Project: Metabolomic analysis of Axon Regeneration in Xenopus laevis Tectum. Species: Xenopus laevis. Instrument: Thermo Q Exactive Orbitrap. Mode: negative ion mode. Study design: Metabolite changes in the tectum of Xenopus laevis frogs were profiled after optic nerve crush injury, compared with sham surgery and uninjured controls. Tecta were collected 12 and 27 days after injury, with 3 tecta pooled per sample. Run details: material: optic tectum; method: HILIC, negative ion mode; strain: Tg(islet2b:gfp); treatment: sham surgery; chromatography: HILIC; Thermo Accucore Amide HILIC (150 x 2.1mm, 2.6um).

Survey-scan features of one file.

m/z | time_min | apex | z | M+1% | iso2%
199.8094 | 4.72 | 1.3e4 | - | - | -
157.8718 | 4.72 | 1.0e4 | - | - | -
80.9732 | 4.72 | 9.1e3 | - | - | -
132.8694 | 4.72 | 6.1e3 | - | - | -
208.0696 | 4.72 | 5.3e3 | - | - | -
211.8056 | 4.72 | 3.9e3 | - | - | -
167.8360 | 4.72 | 3.4e3 | - | - | -
195.8060 | 4.74 | 2.3e4 | - | - | -
208.0707 | 4.74 | 4.8e3 | - | - | -
224.8034 | 4.74 | 3.4e3 | - | - | -
190.9280 | 4.76 | 3.4e4 | - | - | -
172.0831 | 4.76 | 8.1e3 | - | - | -
87.7304 | 4.78 | 3.1e3 | - | - | -
443.6788 | 4.83 | 5.4e4 | - | - | -
223.8493 | 4.83 | 5.0e4 | - | - | -
413.6505 | 4.83 | 4.9e4 | - | - | -
411.6534 | 4.83 | 4.7e4 | - | - | -
159.8444 | 4.83 | 4.3e4 | 1 | 16 | -
497.7268 | 4.83 | 4.3e4 | - | - | -
259.8166 | 4.83 | 4.1e4 | - | - | -
499.7238 | 4.83 | 4.0e4 | 1 | 7 | 68
437.6877 | 4.83 | 3.8e4 | - | - | -
415.6475 | 4.83 | 3.7e4 | - | - | -
179.8414 | 4.83 | 3.1e4 | - | - | -
138.8592 | 4.83 | 3.0e4 | - | - | -
203.8441 | 4.83 | 2.8e4 | - | - | -
199.7997 | 4.83 | 2.6e4 | - | - | -
161.8491 | 4.83 | 2.6e4 | - | - | -
469.7130 | 4.83 | 2.4e4 | - | - | -
126.8800 | 4.83 | 2.4e4 | - | - | -
180.9725 | 4.83 | 2.3e4 | - | - | -
445.6758 | 4.83 | 2.2e4 | - | - | -
163.8462 | 4.83 | 2.2e4 | - | - | -
467.7161 | 4.83 | 2.1e4 | - | - | -
409.6564 | 4.83 | 2.0e4 | - | - | -
199.8007 | 4.83 | 1.9e4 | - | - | -
182.8962 | 4.83 | 1.9e4 | - | - | -
146.9378 | 4.83 | 1.8e4 | - | - | -
471.7101 | 4.83 | 1.7e4 | - | - | -
171.8704 | 4.83 | 1.6e4 | - | - | -
495.7299 | 4.83 | 1.6e4 | - | - | -
417.6446 | 4.83 | 1.5e4 | - | - | -
211.8306 | 4.83 | 1.5e4 | - | - | -
136.9089 | 4.83 | 1.5e4 | - | - | -
265.8512 | 4.83 | 1.4e4 | - | - | -
420.6027 | 4.83 | 1.3e4 | - | - | -
248.9606 | 4.83 | 1.2e4 | - | - | -
204.9437 | 4.83 | 1.2e4 | - | - | -
418.6060 | 4.83 | 1.2e4 | - | - | -
416.6090 | 4.83 | 1.2e4 | - | - | -
176.0422 | 4.83 | 1.1e4 | - | - | -
184.8860 | 4.83 | 1.0e4 | - | - | -
206.8399 | 4.83 | 9.9e3 | - | - | -
157.8623 | 4.83 | 9.9e3 | - | - | -
316.9483 | 4.83 | 9.9e3 | - | - | -
256.8222 | 4.83 | 9.8e3 | - | - | -
253.8270 | 4.83 | 9.1e3 | - | - | -
217.8598 | 4.83 | 8.7e3 | - | - | -
181.8385 | 4.83 | 8.4e3 | - | - | -
168.8749 | 4.83 | 7.8e3 | - | - | -
94.9239 | 4.83 | 7.5e3 | - | - | -
465.7191 | 4.83 | 7.4e3 | - | - | -
218.8005 | 4.83 | 6.3e3 | - | - | -
238.8583 | 4.83 | 5.7e3 | - | - | -
473.7071 | 4.83 | 5.7e3 | - | - | -
414.6119 | 4.83 | 5.6e3 | - | - | -
138.9060 | 4.83 | 5.4e3 | - | - | -
454.6772 | 4.83 | 5.3e3 | - | - | -
194.9148 | 4.83 | 5.3e3 | - | - | -
258.8192 | 4.83 | 5.2e3 | - | - | -
208.0592 | 4.83 | 5.2e3 | - | - | -
186.8831 | 4.83 | 5.2e3 | - | - | -
201.7967 | 4.83 | 5.1e3 | - | - | -
145.9409 | 4.83 | 5.1e3 | - | - | -
447.6728 | 4.83 | 4.6e3 | - | - | -
162.8313 | 4.83 | 4.4e3 | - | - | -
225.8465 | 4.83 | 4.4e3 | - | - | -
178.9038 | 4.83 | 4.1e3 | - | - | -
140.9119 | 4.83 | 4.1e3 | - | - | -
456.6742 | 4.83 | 4.0e3 | - | - | -
298.7408 | 4.83 | 3.9e3 | - | - | -
178.8147 | 4.83 | 3.9e3 | - | - | -
118.9297 | 4.83 | 3.9e3 | - | - | -
165.8433 | 4.83 | 3.7e3 | - | - | -
435.6924 | 4.83 | 3.7e3 | - | - | -
247.8903 | 4.83 | 3.6e3 | - | - | -
141.8671 | 4.83 | 3.3e3 | - | - | -
339.2003 | 4.83 | 3.3e3 | - | - | -
182.8994 | 4.83 | 3.1e3 | - | - | -
208.9343 | 4.85 | 3.9e3 | - | - | -
419.6417 | 4.85 | 3.3e3 | - | - | -
166.8327 | 4.90 | 5.2e4 | - | - | -
186.1032 | 4.90 | 2.0e4 | - | - | -
84.9500 | 4.90 | 1.8e4 | - | - | -
199.8105 | 4.90 | 1.2e4 | - | - | -
164.8318 | 4.90 | 3.6e3 | - | - | -
504.7113 | 4.91 | 3.2e3 | - | - | -
92.9269 | 4.93 | 1.4e4 | - | - | -
167.8360 | 4.95 | 3.1e3 | - | - | -
134.8629 | 4.98 | 6.6e3 | - | - | -
173.0844 | 4.98 | 5.7e3 | - | - | -
180.8991 | 5.00 | 4.4e4 | - | - | -
177.8442 | 5.00 | 1.8e4 | - | - | -
138.8592 | 5.00 | 1.5e4 | - | - | -
189.9310 | 5.00 | 9.6e3 | - | - | -
157.8623 | 5.00 | 6.6e3 | - | - | -
267.8484 | 5.00 | 5.4e3 | - | - | -
184.8860 | 5.00 | 5.1e3 | - | - | -
168.8749 | 5.00 | 4.5e3 | - | - | -
190.9280 | 5.02 | 5.7e4 | 1 | 4 | 7
223.8493 | 5.02 | 2.9e4 | - | - | -
102.9557 | 5.02 | 2.5e4 | - | - | -
259.8166 | 5.02 | 2.4e4 | - | - | -
197.8126 | 5.02 | 2.3e4 | - | - | -
180.9725 | 5.02 | 2.2e4 | - | - | -
92.9268 | 5.02 | 2.1e4 | - | - | -
179.8414 | 5.02 | 1.8e4 | - | - | -
161.8491 | 5.02 | 1.6e4 | - | - | -
128.9586 | 5.02 | 1.5e4 | - | - | -
182.8962 | 5.02 | 1.4e4 | - | - | -
248.9607 | 5.02 | 1.3e4 | - | - | -
94.9239 | 5.02 | 1.3e4 | - | - | -
105.0182 | 5.02 | 1.3e4 | - | - | -
84.9500 | 5.02 | 1.2e4 | - | - | -
163.8462 | 5.02 | 1.2e4 | - | - | -
179.9022 | 5.02 | 1.1e4 | - | - | -
452.6800 | 5.02 | 9.1e3 | - | - | -
104.9527 | 5.02 | 8.6e3 | - | - | -
238.8582 | 5.02 | 8.3e3 | - | - | -
152.8829 | 5.02 | 7.9e3 | - | - | -
170.9436 | 5.02 | 7.9e3 | - | - | -
128.8771 | 5.02 | 7.8e3 | - | - | -
137.0083 | 5.02 | 7.7e3 | - | - | -
204.9437 | 5.02 | 7.6e3 | - | - | -
217.8598 | 5.02 | 7.4e3 | - | - | -
465.7190 | 5.02 | 7.3e3 | - | - | -
248.8872 | 5.02 | 6.5e3 | - | - | -
231.9317 | 5.02 | 5.5e3 | - | - | -
174.0452 | 5.02 | 4.7e3 | - | - | -
258.9161 | 5.02 | 4.5e3 | - | - | -
181.8994 | 5.02 | 3.8e3 | - | - | -
450.6833 | 5.02 | 3.7e3 | - | - | -
221.8522 | 5.12 | 6.2e4 | - | - | -
170.8702 | 5.12 | 6.2e4 | - | - | -
198.8080 | 5.12 | 6.1e4 | - | - | -
219.8551 | 5.12 | 5.8e4 | - | - | -
190.9280 | 5.12 | 5.5e4 | - | - | -
209.8335 | 5.12 | 5.3e4 | - | - | -
257.8194 | 5.12 | 5.1e4 | - | - | -
255.8223 | 5.12 | 4.8e4 | - | - | -
180.8991 | 5.12 | 4.1e4 | - | - | -
172.8673 | 5.12 | 3.7e4 | - | - | -
163.8388 | 5.12 | 3.5e4 | - | - | -
173.0907 | 5.12 | 3.1e4 | 1 | 7 | -
180.9725 | 5.12 | 2.1e4 | - | - | -
223.8493 | 5.12 | 2.1e4 | - | - | -
259.8165 | 5.12 | 1.9e4 | - | - | -
182.8962 | 5.12 | 1.6e4 | - | - | -
123.9011 | 5.12 | 1.6e4 | - | - | -
248.9606 | 5.12 | 1.5e4 | - | - | -
159.8444 | 5.12 | 1.5e4 | - | - | -
108.9009 | 5.12 | 1.4e4 | - | - | -
146.9378 | 5.12 | 1.4e4 | - | - | -
189.9311 | 5.12 | 1.1e4 | - | - | -
179.8413 | 5.12 | 1.1e4 | - | - | -
161.8491 | 5.12 | 1.1e4 | - | - | -
126.8800 | 5.12 | 1.0e4 | - | - | -
138.8592 | 5.12 | 9.6e3 | - | - | -
186.1032 | 5.12 | 9.1e3 | - | - | -
203.8441 | 5.12 | 9.1e3 | - | - | -
174.8643 | 5.12 | 8.2e3 | - | - | -
174.9555 | 5.12 | 8.1e3 | - | - | -
136.9089 | 5.12 | 7.9e3 | - | - | -
163.8462 | 5.12 | 7.5e3 | - | - | -
128.8771 | 5.12 | 7.1e3 | - | - | -
171.8704 | 5.12 | 6.7e3 | - | - | -
258.9161 | 5.12 | 6.5e3 | - | - | -
316.9483 | 5.12 | 6.1e3 | - | - | -
179.9022 | 5.12 | 6.0e3 | - | - | -
169.8733 | 5.12 | 5.8e3 | - | - | -
215.8683 | 5.12 | 5.7e3 | - | - | -
184.8860 | 5.12 | 5.7e3 | - | - | -
200.1189 | 5.12 | 4.9e3 | - | - | -
238.8581 | 5.12 | 4.2e3 | - | - | -
127.0003 | 5.12 | 3.9e3 | - | - | -
305.9636 | 5.12 | 3.8e3 | - | - | -
238.9317 | 5.12 | 3.7e3 | - | - | -
416.6087 | 5.12 | 3.5e3 | - | - | -
127.8963 | 5.12 | 3.4e3 | - | - | -
178.9038 | 5.12 | 3.2e3 | - | - | -
118.9297 | 5.21 | 3.2e4 | - | - | -
173.0907 | 5.21 | 2.5e4 | - | - | -
108.9009 | 5.21 | 1.6e4 | - | - | -
110.8979 | 5.21 | 9.7e3 | - | - | -
120.9268 | 5.21 | 8.6e3 | - | - | -
248.9606 | 5.21 | 8.3e3 | - | - | -
196.9466 | 5.21 | 8.0e3 | - | - | -
221.8004 | 5.21 | 6.2e3 | - | - | -
202.8917 | 5.21 | 5.4e3 | - | - | -
186.9177 | 5.21 | 4.8e3 | - | - | -
105.0181 | 5.21 | 4.8e3 | - | - | -
130.9567 | 5.21 | 4.8e3 | - | - | -
82.9707 | 5.23 | 3.3e4 | - | - | -
102.9557 | 5.23 | 1.2e4 | - | - | -
92.0058 | 5.23 | 1.2e4 | - | - | -
82.9529 | 5.23 | 1.2e4 | - | - | -
138.8593 | 5.23 | 7.4e3 | - | - | -
212.9207 | 5.23 | 6.9e3 | - | - | -
93.0067 | 5.23 | 5.3e3 | - | - | -
94.9239 | 5.23 | 3.7e3 | - | - | -
136.8622 | 5.32 | 3.3e4 | - | - | -
118.9297 | 5.32 | 2.4e4 | - | - | -
172.8673 | 5.32 | 1.6e4 | - | - | -
180.8991 | 5.32 | 1.4e4 | - | - | -
108.9008 | 5.32 | 1.1e4 | - | - | -
120.9268 | 5.32 | 9.5e3 | - | - | -
110.8979 | 5.32 | 7.4e3 | - | - | -
196.9466 | 5.32 | 6.3e3 | - | - | -
105.0181 | 5.32 | 3.3e3 | - | - | -
128.9586 | 5.35 | 6.5e4 | - | - | -
170.8702 | 5.35 | 2.1e4 | - | - | -
212.9207 | 5.35 | 6.4e3 | - | - | -
202.8918 | 5.35 | 3.6e3 | - | - | -
158.8459 | 5.37 | 1.1e4 | - | - | -
166.8324 | 5.37 | 5.6e3 | - | - | -
160.8422 | 5.46 | 2.5e4 | - | - | -
80.9736 | 5.47 | 3.2e4 | - | - | -
190.9278 | 5.47 | 6.3e3 | - | - | -
207.8364 | 5.49 | 5.9e3 | - | - | -
205.8393 | 5.49 | 4.6e3 | - | - | -
136.8621 | 5.51 | 3.5e4 | - | - | -
170.8702 | 5.51 | 3.4e4 | - | - | -
118.9297 | 5.51 | 3.0e4 | - | - | -
180.9725 | 5.51 | 2.8e4 | - | - | -
82.9707 | 5.51 | 2.8e4 | - | - | -
218.0933 | 5.51 | 2.3e4 | - | - | -
172.8672 | 5.51 | 2.3e4 | - | - | -
102.9557 | 5.51 | 2.2e4 | - | - | -
158.8459 | 5.51 | 1.9e4 | - | - | -
180.8991 | 5.51 | 1.7e4 | - | - | -
92.0058 | 5.51 | 1.6e4 | - | - | -
196.9466 | 5.51 | 1.6e4 | - | - | -
123.9011 | 5.51 | 1.5e4 | - | - | -
136.8610 | 5.51 | 1.4e4 | - | - | -
215.0325 | 5.51 | 1.3e4 | - | - | -
248.9606 | 5.51 | 1.3e4 | - | - | -
108.9008 | 5.51 | 1.3e4 | - | - | -
82.9529 | 5.51 | 1.1e4 | - | - | -
120.9268 | 5.51 | 8.6e3 | - | - | -
166.8325 | 5.51 | 8.0e3 | - | - | -
155.8734 | 5.51 | 7.7e3 | - | - | -
170.9436 | 5.51 | 7.4e3 | - | - | -
104.9527 | 5.51 | 7.3e3 | - | - | -
92.9268 | 5.51 | 7.2e3 | - | - | -
212.9206 | 5.51 | 7.2e3 | - | - | -
163.8388 | 5.51 | 7.1e3 | - | - | -
110.8979 | 5.51 | 7.0e3 | - | - | -
316.9482 | 5.51 | 6.4e3 | - | - | -
221.8004 | 5.51 | 6.1e3 | - | - | -
189.9311 | 5.51 | 5.7e3 | - | - | -
125.8993 | 5.51 | 5.6e3 | - | - | -
137.0082 | 5.51 | 5.4e3 | - | - | -
138.8592 | 5.51 | 5.4e3 | - | - | -
204.9437 | 5.51 | 5.4e3 | - | - | -
126.8800 | 5.51 | 5.3e3 | - | - | -
182.8962 | 5.51 | 5.0e3 | - | - | -
256.0497 | 5.51 | 4.9e3 | - | - | -
93.0067 | 5.51 | 4.7e3 | - | - | -
174.9555 | 5.51 | 4.6e3 | - | - | -
217.0296 | 5.51 | 4.5e3 | - | - | -
248.8872 | 5.51 | 4.5e3 | - | - | -
94.9239 | 5.51 | 4.5e3 | - | - | -
223.7984 | 5.51 | 4.5e3 | - | - | -
258.9159 | 5.51 | 4.3e3 | - | - | -
381.1606 | 5.51 | 4.3e3 | - | - | -
225.0615 | 5.51 | 3.8e3 | - | - | -
107.9927 | 5.51 | 3.5e3 | - | - | -
132.8668 | 5.60 | 1.8e4 | - | - | -
105.0181 | 5.63 | 9.3e3 | - | - | -
104.9527 | 5.63 | 4.1e3 | - | - | -
134.8651 | 5.65 | 6.8e3 | - | - | -
102.9557 | 5.67 | 1.9e4 | - | - | -
218.0933 | 5.67 | 8.3e3 | - | - | -
92.9268 | 5.67 | 4.6e3 | - | - | -
82.9529 | 5.67 | 4.4e3 | - | - | -
128.9586 | 5.72 | 2.2e4 | - | - | -
217.0297 | 5.72 | 3.3e3 | - | - | -
132.8669 | 5.75 | 4.0e4 | - | - | -
248.9606 | 5.75 | 3.5e4 | 1 | 5 | -
134.8639 | 5.75 | 2.3e4 | - | - | -
160.8413 | 5.75 | 2.0e4 | - | - | -
170.9436 | 5.75 | 1.8e4 | - | - | -
162.8383 | 5.75 | 1.8e4 | - | - | -
134.8651 | 5.75 | 1.6e4 | - | - | -
238.9316 | 5.75 | 1.5e4 | - | - | -
264.9347 | 5.75 | 1.5e4 | - | - | -
196.9466 | 5.75 | 1.5e4 | - | - | -
316.9482 | 5.75 | 1.4e4 | - | - | -
225.0615 | 5.75 | 1.4e4 | - | - | -
215.0326 | 5.75 | 1.3e4 | - | - | -
190.9280 | 5.75 | 1.3e4 | - | - | -
332.9223 | 5.75 | 1.0e4 | - | - | -
127.0003 | 5.75 | 1.0e4 | - | - | -
136.8621 | 5.75 | 9.8e3 | - | - | -
231.0816 | 5.75 | 9.1e3 | - | - | -
170.8702 | 5.75 | 8.4e3 | - | - | -
221.0527 | 5.75 | 7.9e3 | - | - | -
118.9297 | 5.75 | 7.8e3 | - | - | -
254.9058 | 5.75 | 7.0e3 | - | - | -
172.9406 | 5.75 | 6.4e3 | - | - | -
164.8354 | 5.75 | 6.3e3 | - | - | -
123.9010 | 5.75 | 6.1e3 | - | - | -
384.9359 | 5.75 | 6.1e3 | - | - | -
374.9069 | 5.75 | 5.3e3 | - | - | -
306.9195 | 5.75 | 5.1e3 | - | - | -
258.9161 | 5.75 | 5.0e3 | - | - | -
179.0555 | 5.75 | 4.9e3 | - | - | -
240.9287 | 5.75 | 4.7e3 | - | - | -
228.9028 | 5.75 | 4.5e3 | - | - | -
174.9555 | 5.75 | 4.4e3 | - | - | -
322.8934 | 5.75 | 4.4e3 | - | - | -
137.0082 | 5.75 | 4.1e3 | - | - | -
293.0495 | 5.75 | 3.5e3 | - | - | -
230.8999 | 5.75 | 3.4e3 | - | - | -
262.9765 | 5.75 | 3.3e3 | - | - | -
194.9883 | 5.75 | 3.3e3 | - | - | -
146.9377 | 5.75 | 3.1e3 | - | - | -
136.8622 | 5.84 | 4.4e3 | - | - | -
128.9586 | 5.87 | 1.7e4 | - | - | -
92.0058 | 5.87 | 7.0e3 | - | - | -
231.0817 | 5.87 | 4.6e3 | - | - | -
248.9606 | 5.98 | 3.1e4 | - | - | -
128.9586 | 5.98 | 2.1e4 | - | - | -
170.9436 | 5.98 | 1.4e4 | - | - | -
264.9348 | 5.98 | 8.9e3 | - | - | -
196.9466 | 5.98 | 8.9e3 | - | - | -
173.0907 | 5.98 | 5.9e3 | - | - | -
113.9879 | 5.98 | 5.4e3 | - | - | -
306.9196 | 5.98 | 5.1e3 | - | - | -
180.9725 | 6.00 | 5.6e4 | 1 | 3 | -
102.9557 | 6.00 | 3.1e4 | - | - | -
82.9707 | 6.00 | 1.4e4 | - | - | -
92.0058 | 6.00 | 1.2e4 | - | - | -
215.0326 | 6.00 | 8.3e3 | - | - | -
225.0615 | 6.00 | 8.0e3 | - | - | -
218.0934 | 6.00 | 6.7e3 | - | - | -
384.9360 | 6.00 | 5.8e3 | - | - | -
92.9268 | 6.00 | 4.6e3 | - | - | -
231.0817 | 6.00 | 4.1e3 | - | - | -
258.9161 | 6.00 | 4.0e3 | - | - | -
172.9407 | 6.00 | 3.9e3 | - | - | -
137.0083 | 6.00 | 3.7e3 | - | - | -
254.9059 | 6.00 | 3.6e3 | - | - | -
172.0874 | 6.03 | 5.5e4 | - | - | -
132.8669 | 6.03 | 3.4e4 | - | - | -
134.8640 | 6.03 | 1.9e4 | - | - | -
160.8413 | 6.03 | 1.5e4 | - | - | -
162.8384 | 6.03 | 1.5e4 | - | - | -
134.8651 | 6.03 | 1.5e4 | - | - | -
238.9317 | 6.03 | 1.2e4 | - | - | -
316.9482 | 6.03 | 1.2e4 | - | - | -
127.0003 | 6.03 | 6.9e3 | - | - | -
170.8702 | 6.03 | 5.9e3 | - | - | -
228.9028 | 6.03 | 4.9e3 | - | - | -
180.8991 | 6.03 | 4.0e3 | - | - | -
186.9177 | 6.03 | 3.7e3 | - | - | -
194.9883 | 6.03 | 3.4e3 | - | - | -
160.8413 | 6.12 | 3.1e4 | - | - | -
162.8384 | 6.12 | 2.8e4 | - | - | -
208.0644 | 6.12 | 1.7e4 | 1 | 9 | -
190.9280 | 6.12 | 1.4e4 | - | - | -
136.8622 | 6.12 | 1.1e4 | - | - | -
170.8702 | 6.12 | 1.0e4 | - | - | -
164.8354 | 6.12 | 9.6e3 | - | - | -
180.8991 | 6.12 | 7.0e3 | - | - | -
258.9161 | 6.12 | 5.8e3 | - | - | -
172.8672 | 6.12 | 5.0e3 | - | - | -
104.9527 | 6.12 | 4.6e3 | - | - | -
82.9529 | 6.12 | 3.4e3 | - | - | -
204.9438 | 6.12 | 3.1e3 | - | - | -
160.8413 | 6.24 | 2.6e4 | - | - | -
132.8669 | 6.24 | 1.7e4 | - | - | -
190.9280 | 6.24 | 9.3e3 | - | - | -
164.8354 | 6.24 | 8.1e3 | - | - | -
170.8702 | 6.24 | 6.3e3 | - | - | -
196.0723 | 6.28 | 6.8e3 | - | - | -
172.0874 | 6.36 | 5.4e4 | 1 | 12 | -
180.9725 | 6.36 | 4.2e4 | - | - | -
80.9736 | 6.36 | 3.8e4 | - | - | -
162.8384 | 6.36 | 3.3e4 | - | - | -
102.9557 | 6.36 | 2.6e4 | - | - | -
196.0724 | 6.36 | 2.4e4 | - | - | -
208.0644 | 6.36 | 2.1e4 | - | - | -
248.9606 | 6.36 | 1.8e4 | - | - | -
82.9707 | 6.36 | 1.6e4 | - | - | -
128.9586 | 6.36 | 1.3e4 | - | - | -
190.9280 | 6.36 | 1.1e4 | - | - | -
164.8354 | 6.36 | 1.1e4 | - | - | -
92.0058 | 6.36 | 1.1e4 | - | - | -
170.8702 | 6.36 | 1.1e4 | - | - | -
